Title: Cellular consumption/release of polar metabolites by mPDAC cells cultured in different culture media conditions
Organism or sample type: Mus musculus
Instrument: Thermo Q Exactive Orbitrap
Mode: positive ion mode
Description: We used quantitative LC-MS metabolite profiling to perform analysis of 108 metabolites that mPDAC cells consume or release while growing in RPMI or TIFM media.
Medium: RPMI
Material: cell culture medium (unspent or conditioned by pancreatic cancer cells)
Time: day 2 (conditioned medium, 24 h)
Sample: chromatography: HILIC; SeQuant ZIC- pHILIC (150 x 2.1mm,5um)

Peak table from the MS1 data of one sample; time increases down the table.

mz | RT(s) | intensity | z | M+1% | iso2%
259.117 | 898 | 9.4e4 | - | - | -
115.978 | 898 | 7.1e4 | - | - | -
139.051 | 898 | 5.5e4 | - | - | -
433.243 | 899 | 9.7e4 | - | - | -
85.210 | 899 | 7.5e4 | - | - | -
350.413 | 899 | 6.3e4 | - | - | -
168.068 | 900 | 7.3e4 | - | - | -
668.113 | 900 | 6.7e4 | - | - | -
422.870 | 900 | 5.4e4 | - | - | -
121.900 | 900 | 5.3e4 | - | - | -
137.984 | 902 | 9.6e4 | - | - | -
156.139 | 902 | 5.6e4 | - | - | -
138.037 | 902 | 4.6e4 | - | - | -
181.150 | 903 | 1.4e5 | - | - | -
149.024 | 903 | 9.4e4 | - | - | -
175.060 | 903 | 7.5e4 | - | - | -
98.820 | 903 | 7.1e4 | - | - | -
391.961 | 903 | 6.1e4 | - | - | -
320.606 | 903 | 5.3e4 | - | - | -
114.055 | 904 | 5.5e4 | - | - | -
165.626 | 904 | 4.8e4 | - | - | -
341.049 | 904 | 4.7e4 | - | - | -
114.092 | 905 | 5.4e4 | - | - | -
865.317 | 906 | 7.5e4 | - | - | -
213.094 | 906 | 7.4e4 | - | - | -
153.133 | 906 | 7.3e4 | - | - | -
173.104 | 906 | 5.1e4 | - | - | -
175.156 | 906 | 4.8e4 | - | - | -
141.066 | 906 | 4.4e4 | - | - | -
293.223 | 908 | 9.7e4 | - | - | -
175.070 | 908 | 5.8e4 | - | - | -
250.891 | 910 | 5.1e4 | - | - | -
261.021 | 910 | 4.6e4 | - | - | -
440.385 | 911 | 4.4e4 | - | - | -
138.114 | 912 | 1.1e5 | - | - | -
175.137 | 912 | 1.0e5 | - | - | -
668.108 | 912 | 6.4e4 | - | - | -
463.906 | 912 | 5.8e4 | - | - | -
662.517 | 914 | 4.5e4 | - | - | -
130.107 | 915 | 8.2e4 | - | - | -
